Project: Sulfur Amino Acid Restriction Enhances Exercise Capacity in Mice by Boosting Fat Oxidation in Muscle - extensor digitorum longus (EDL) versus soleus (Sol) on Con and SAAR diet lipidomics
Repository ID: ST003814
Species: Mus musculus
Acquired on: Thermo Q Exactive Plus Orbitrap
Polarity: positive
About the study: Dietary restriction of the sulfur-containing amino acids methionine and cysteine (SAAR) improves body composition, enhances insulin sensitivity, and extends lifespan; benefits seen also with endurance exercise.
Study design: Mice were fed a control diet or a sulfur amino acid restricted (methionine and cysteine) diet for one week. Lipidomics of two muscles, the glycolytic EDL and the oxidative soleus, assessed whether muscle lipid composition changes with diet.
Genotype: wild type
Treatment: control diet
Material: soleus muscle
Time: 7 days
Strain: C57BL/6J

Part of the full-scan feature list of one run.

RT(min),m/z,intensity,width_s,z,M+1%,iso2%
5.72,533.256,4.5e5,23,-,-,-
5.74,364.196,8.9e5,17,-,-,-
5.74,277.140,3.2e5,17,-,-,-
5.77,459.219,8.4e5,30,1,20,-
5.77,380.191,2.5e5,17,-,-,-
5.81,270.148,5.3e5,14,-,-,-
5.86,317.174,4.8e5,15,-,-,-
5.86,425.214,4.8e5,63,-,-,-
5.86,567.321,3.2e5,20,-,-,-
5.88,744.400,4.5e5,66,1,40,-
5.88,601.283,4.1e5,37,-,-,-
5.91,675.319,2.9e5,25,-,-,-
5.91,577.377,2.7e5,31,-,-,-
5.93,261.109,1.7e6,15,1,15,-
5.96,499.251,7.9e5,57,-,-,-
5.96,344.148,2.5e5,6,-,-,-
5.98,518.332,2.8e6,52,1,26,-
5.98,482.295,6.9e5,31,-,-,-
5.98,510.326,4.8e5,31,-,-,-
5.98,677.334,3.5e5,32,-,-,-
5.98,524.342,2.9e5,27,-,-,-
5.98,608.399,2.8e5,27,-,-,-
6.00,441.209,1.4e6,39,1,23,-
6.00,433.298,3.5e5,23,-,-,-
6.00,545.256,3.4e5,39,-,-,-
6.03,506.332,1.2e6,65,-,-,-
6.03,325.143,8.3e5,11,-,-,-
6.03,454.264,6.9e5,24,-,-,-
6.03,746.416,5.3e5,36,-,-,-
6.03,343.153,4.0e5,10,-,-,-
6.05,448.253,2.5e6,36,1,19,-
6.05,522.290,2.4e6,43,1,23,-
6.05,596.327,1.7e6,45,-,-,-
6.05,394.221,1.2e6,35,1,23,-
6.05,670.364,9.7e5,65,-,-,-
6.05,716.405,7.7e5,42,1,44,-
6.05,360.180,6.4e5,11,-,-,-
6.05,488.285,6.4e5,77,-,-,-
6.05,480.243,4.0e5,42,-,-,-
6.05,471.219,4.0e5,42,-,-,-
6.05,400.232,2.9e5,44,-,-,-
6.05,550.285,2.8e5,32,-,-,-
6.05,423.198,2.7e5,25,-,-,-
6.05,476.248,2.5e5,28,-,-,-
6.05,481.240,2.4e5,10,-,-,-
6.07,642.368,1.6e6,36,1,29,-
6.07,416.263,1.6e6,31,1,24,-
6.07,267.158,1.4e6,22,1,18,-
6.07,626.374,1.2e6,35,1,28,-
6.07,520.275,5.0e5,55,-,-,-
6.07,603.298,4.7e5,43,-,-,-
6.07,390.211,3.8e5,39,-,-,-
6.07,332.206,3.7e5,15,-,-,-
6.07,487.214,3.2e5,14,-,-,-
6.07,291.159,3.0e5,13,-,-,-
6.07,305.174,2.9e5,31,-,-,-
6.07,514.300,2.5e5,27,-,-,-
6.10,567.311,2.7e6,17,1,26,-
6.10,598.343,2.0e6,35,-,-,-
6.10,596.363,1.8e6,27,-,-,-
6.10,656.384,1.6e6,21,1,29,-
6.10,630.332,1.4e6,14,-,-,-
6.10,641.346,1.2e6,15,-,-,-
6.10,672.379,1.2e6,35,1,32,-
6.10,253.179,9.4e5,18,-,-,-
6.10,344.242,7.4e5,24,-,-,-
6.10,345.190,7.0e5,25,-,-,-
6.10,594.311,5.2e5,60,-,-,-
6.10,580.296,4.9e5,59,-,-,-
6.10,414.248,4.0e5,59,-,-,-
6.10,561.251,3.8e5,17,-,-,-
6.10,421.262,3.5e5,31,-,-,-
6.10,496.311,3.3e5,29,-,-,-
6.10,287.163,3.0e5,18,-,-,-
6.10,720.415,2.8e5,15,-,-,-
6.10,565.305,2.8e5,17,-,-,-
6.10,426.284,2.7e5,28,-,-,-
6.10,605.326,2.7e5,6,-,-,-
6.10,638.410,2.4e5,25,-,-,-
6.12,556.295,2.2e6,18,1,20,-
6.12,756.436,9.5e5,55,1,42,-
6.12,702.389,9.3e5,18,1,33,-
6.12,670.400,7.6e5,42,-,-,-
6.12,704.368,7.6e5,15,-,-,-
6.12,700.411,6.4e5,39,-,-,-
6.12,684.416,4.1e5,73,-,-,-
6.12,668.348,4.1e5,48,-,-,-
6.12,549.346,3.0e5,28,-,-,-
6.12,774.447,2.8e5,13,-,-,-
6.12,335.183,2.6e5,22,-,-,-
6.14,419.238,1.6e6,10,-,-,-
6.14,753.350,1.5e6,15,1,34,-
6.14,383.166,1.4e6,14,-,-,-
6.14,342.190,5.4e5,21,-,-,-
6.14,621.251,5.2e5,14,-,-,-
6.14,827.386,5.1e5,11,-,-,-
6.14,452.284,4.9e5,21,-,-,-
6.14,597.331,4.6e5,39,-,-,-
6.14,339.216,4.4e5,73,-,-,-
6.14,463.308,3.1e5,7,-,-,-
